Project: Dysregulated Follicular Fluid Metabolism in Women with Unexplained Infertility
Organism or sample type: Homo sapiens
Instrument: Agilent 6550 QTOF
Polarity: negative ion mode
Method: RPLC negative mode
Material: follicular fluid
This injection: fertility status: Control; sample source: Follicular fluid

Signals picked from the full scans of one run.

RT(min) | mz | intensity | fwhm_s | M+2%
5.51 | 478.9924 | 6.5e2 | 31 | -
5.51 | 471.0021 | 5.8e2 | 12 | -
5.51 | 451.0293 | 5.1e2 | 10 | -
5.53 | 260.9885 | 9.8e2 | 26 | -
5.53 | 224.9905 | 8.2e2 | 64 | -
5.53 | 250.9876 | 7.3e2 | 26 | -
5.53 | 317.1692 | 6.9e2 | 11 | -
5.53 | 103.9160 | 6.7e2 | 138 | -
5.53 | 490.9826 | 6.2e2 | 18 | -
5.53 | 198.9940 | 5.7e2 | 11 | -
5.53 | 172.9201 | 5.2e2 | 7 | -
5.53 | 504.9933 | 5.1e2 | 12 | -
5.53 | 213.1395 | 4.7e2 | 10 | -
5.53 | 382.1795 | 4.5e2 | 10 | -
5.53 | 346.9317 | 4.1e2 | 10 | -
5.53 | 317.1307 | 4.1e2 | 9 | -
5.54 | 132.8815 | 1.3e3 | 83 | -
5.54 | 125.8687 | 1.1e3 | 188 | -
5.54 | 414.9920 | 8.6e2 | 38 | -
5.54 | 348.9940 | 8.5e2 | 11 | -
5.54 | 150.8829 | 8.2e2 | 90 | -
5.54 | 406.9815 | 7.7e2 | 14 | -
5.54 | 385.1598 | 6.9e2 | 35 | -
5.54 | 176.9920 | 6.7e2 | 32 | -
5.54 | 472.9979 | 6.1e2 | 6 | -
5.54 | 152.9748 | 5.3e2 | 29 | -
5.54 | 129.8884 | 5.0e2 | 60 | -
5.54 | 291.1530 | 5.0e2 | 10 | -
5.54 | 148.9460 | 4.7e2 | 23 | -
5.54 | 517.0046 | 4.2e2 | 13 | -
5.54 | 173.8359 | 4.0e2 | 14 | -
5.56 | 360.9929 | 9.3e2 | 13 | -
5.56 | 274.9870 | 8.5e2 | 9 | -
5.56 | 398.9933 | 7.8e2 | 10 | -
5.56 | 412.9871 | 7.3e2 | 9 | -
5.56 | 505.0900 | 7.1e2 | 30 | -
5.56 | 384.1490 | 6.5e2 | 9 | -
5.56 | 448.9994 | 6.5e2 | 11 | -
5.56 | 295.0436 | 6.2e2 | 4 | -
5.56 | 174.9944 | 5.2e2 | 21 | -
5.58 | 180.9795 | 1.4e3 | 4 | -
5.58 | 362.9885 | 9.5e2 | 7 | -
5.58 | 194.9831 | 9.3e2 | 78 | -
5.58 | 402.9910 | 9.3e2 | 16 | -
5.58 | 178.9872 | 9.2e2 | 15 | -
5.58 | 182.9805 | 6.2e2 | 14 | -
5.58 | 206.9823 | 6.0e2 | 9 | -
5.58 | 183.8718 | 4.8e2 | 6 | -
5.58 | 503.0054 | 4.6e2 | 18 | -
5.58 | 256.7632 | 4.6e2 | 18 | -
5.58 | 158.9143 | 4.4e2 | 28 | -
5.58 | 194.9009 | 3.8e2 | 11 | -
5.58 | 266.8418 | 3.8e2 | 10 | -
5.58 | 525.1014 | 3.0e2 | 7 | -
5.59 | 222.8406 | 1.6e3 | 92 | -
5.59 | 159.8542 | 1.0e3 | 48 | -
5.59 | 382.9906 | 9.6e2 | 24 | -
5.59 | 505.2269 | 9.2e2 | 23 | -
5.59 | 255.2240 | 8.9e2 | 24 | -
5.59 | 456.9985 | 7.9e2 | 11 | -
5.59 | 480.9960 | 7.7e2 | 35 | -
5.59 | 531.2829 | 6.1e2 | 10 | -
5.59 | 144.9878 | 4.8e2 | 27 | -
5.59 | 531.0007 | 4.2e2 | 8 | -
5.59 | 218.9259 | 3.5e2 | 12 | -
5.61 | 242.9796 | 1.7e3 | 114 | -
5.61 | 352.9852 | 1.2e3 | 20 | -
5.61 | 302.9819 | 1.1e3 | 14 | -
5.61 | 240.9841 | 1.0e3 | 53 | -
5.61 | 320.9868 | 9.7e2 | 5 | -
5.61 | 230.9993 | 8.2e2 | 21 | -
5.61 | 174.9194 | 7.4e2 | 7 | -
5.61 | 289.1371 | 6.6e2 | 22 | -
5.61 | 266.7965 | 5.5e2 | 34 | -
5.61 | 207.0010 | 5.3e2 | 22 | -
5.61 | 203.8296 | 4.9e2 | 13 | -
5.61 | 529.0116 | 4.6e2 | 11 | -
5.61 | 403.1987 | 3.9e2 | 8 | -
5.63 | 352.9774 | 1.4e3 | 12 | -
5.63 | 338.9859 | 1.2e3 | 11 | -
5.63 | 372.9880 | 1.1e3 | 31 | -
5.63 | 376.9864 | 1.0e3 | 30 | -
5.63 | 368.9821 | 1.0e3 | 27 | -
5.63 | 360.9865 | 8.7e2 | 16 | -
5.63 | 262.7748 | 7.5e2 | 16 | -
5.63 | 281.0527 | 6.5e2 | 14 | -
5.63 | 279.1542 | 3.4e2 | 8 | -
5.67 | 263.8447 | 3.7e3 | 169 | -
5.67 | 301.8174 | 1.0e3 | 48 | -
5.67 | 256.8167 | 9.7e2 | 44 | -
5.67 | 331.1843 | 9.3e2 | 14 | -
5.67 | 220.9747 | 9.0e2 | 13 | -
5.67 | 458.9887 | 9.0e2 | 10 | -
5.67 | 168.9461 | 8.5e2 | 18 | -
5.67 | 165.8341 | 7.2e2 | 69 | -
5.67 | 474.9874 | 7.1e2 | 11 | -
5.67 | 213.1456 | 6.2e2 | 15 | -
5.67 | 152.8795 | 6.2e2 | 17 | -
5.67 | 379.1648 | 4.9e2 | 24 | -
5.67 | 303.8174 | 4.8e2 | 10 | -
